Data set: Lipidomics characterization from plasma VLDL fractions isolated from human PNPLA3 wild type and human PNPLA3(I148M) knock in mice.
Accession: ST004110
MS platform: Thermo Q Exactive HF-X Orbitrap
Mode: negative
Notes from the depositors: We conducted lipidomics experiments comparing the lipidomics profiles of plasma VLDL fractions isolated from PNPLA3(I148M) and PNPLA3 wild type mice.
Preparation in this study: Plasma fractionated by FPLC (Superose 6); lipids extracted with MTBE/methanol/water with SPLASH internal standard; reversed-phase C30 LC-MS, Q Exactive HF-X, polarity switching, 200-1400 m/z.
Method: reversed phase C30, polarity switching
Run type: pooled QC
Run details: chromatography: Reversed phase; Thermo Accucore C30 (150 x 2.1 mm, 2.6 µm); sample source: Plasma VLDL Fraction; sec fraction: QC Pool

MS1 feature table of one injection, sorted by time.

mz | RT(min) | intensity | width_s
294.954 | 6.68 | 8.1e4 | 17
572.821 | 6.68 | 7.8e4 | 21
299.098 | 6.68 | 6.8e4 | 10
609.849 | 6.68 | 6.7e4 | 15
585.909 | 6.70 | 8.2e4 | 25
301.525 | 6.70 | 6.6e4 | 18
590.898 | 6.71 | 1.3e5 | 29
534.931 | 6.71 | 1.1e5 | 66
600.919 | 6.71 | 1.1e5 | 49
311.169 | 6.71 | 1.1e5 | 68
460.892 | 6.71 | 8.1e4 | 21
249.964 | 6.73 | 1.3e5 | 9
257.939 | 6.73 | 9.3e4 | 112
574.818 | 6.73 | 7.5e4 | 5
534.867 | 6.73 | 7.4e4 | 38
532.932 | 6.73 | 6.9e4 | 12
575.889 | 6.73 | 6.6e4 | 13
666.846 | 6.74 | 7.6e4 | 43
588.835 | 6.76 | 1.1e5 | 36
359.108 | 6.76 | 8.8e4 | 18
256.955 | 6.77 | 7.7e4 | 18
244.114 | 6.77 | 7.2e4 | 35
634.881 | 6.79 | 1.6e5 | 14
236.930 | 6.79 | 6.8e4 | 22
517.922 | 6.79 | 6.6e4 | 11
249.118 | 6.80 | 1.1e5 | 36
467.948 | 6.80 | 7.8e4 | 11
504.878 | 6.80 | 6.6e4 | 11
248.895 | 6.82 | 1.8e5 | 9
248.827 | 6.82 | 9.0e4 | 14
686.791 | 6.82 | 6.8e4 | 19
372.114 | 6.83 | 7.7e4 | 51
243.060 | 6.83 | 6.2e4 | 54
346.997 | 6.88 | 9.3e4 | 61
873.165 | 6.88 | 7.6e4 | 5
219.098 | 6.89 | 8.4e4 | 115
250.159 | 6.89 | 6.6e4 | 4
814.602 | 6.91 | 1.7e5 | 39
250.980 | 6.91 | 7.8e4 | 17
650.832 | 6.91 | 7.1e4 | 10
